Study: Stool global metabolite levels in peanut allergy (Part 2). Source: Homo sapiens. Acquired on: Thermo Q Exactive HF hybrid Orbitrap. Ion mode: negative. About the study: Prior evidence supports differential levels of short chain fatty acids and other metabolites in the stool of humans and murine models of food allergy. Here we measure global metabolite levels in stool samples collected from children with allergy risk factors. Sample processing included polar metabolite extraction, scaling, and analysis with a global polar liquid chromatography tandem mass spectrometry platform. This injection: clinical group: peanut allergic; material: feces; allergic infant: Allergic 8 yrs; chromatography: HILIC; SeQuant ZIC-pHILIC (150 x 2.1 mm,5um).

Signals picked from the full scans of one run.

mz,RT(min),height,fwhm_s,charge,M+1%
250.9897,8.26,5.1e5,10,-,-
272.9720,8.26,4.5e5,14,1,3
135.0443,8.26,4.4e5,20,-,-
154.0568,8.26,4.4e5,19,-,-
124.9904,8.29,9.4e7,17,1,1
230.1030,8.29,8.5e5,21,-,-
275.0443,8.29,6.3e5,16,1,8
413.1236,8.29,4.7e5,16,1,14
125.9900,8.29,4.1e5,14,-,-
203.0822,8.32,1.1e7,19,1,7
333.0498,8.35,1.2e6,11,1,9
125.0156,8.39,8.0e5,19,-,-
346.0816,8.42,1.0e7,13,1,7
207.0507,8.42,7.4e6,15,1,4
113.0235,8.42,8.9e5,25,-,-
131.0342,8.42,8.7e5,26,1,4
155.0456,8.45,7.1e5,12,1,4
175.0243,8.45,5.1e5,11,1,3
277.0249,8.47,2.1e6,12,1,4
71.0127,8.47,1.0e6,32,-,-
428.1409,8.47,5.9e5,12,1,19
260.0774,8.47,4.4e5,16,1,12
241.1080,8.50,9.6e5,15,1,9
179.0556,8.50,7.2e5,19,1,6
119.0341,8.53,1.8e6,19,1,2
100.0394,8.53,1.5e6,21,1,2
101.0234,8.53,1.4e6,39,1,2
157.0248,8.53,7.7e5,13,1,7
189.0876,8.53,6.9e5,18,1,5
220.0824,8.53,6.4e5,24,1,8
150.9911,8.53,5.4e5,5,-,-
75.0077,8.57,1.2e6,13,-,-
372.1160,8.57,1.2e6,17,1,11
192.0331,8.57,8.4e5,24,1,7
253.0717,8.57,5.0e5,15,1,10
142.0503,8.57,3.7e5,17,-,-
170.9963,8.59,2.4e6,13,1,2
151.0596,8.59,6.5e5,11,1,7
137.0600,8.62,9.7e5,18,1,7
151.0253,8.64,8.1e7,18,1,5
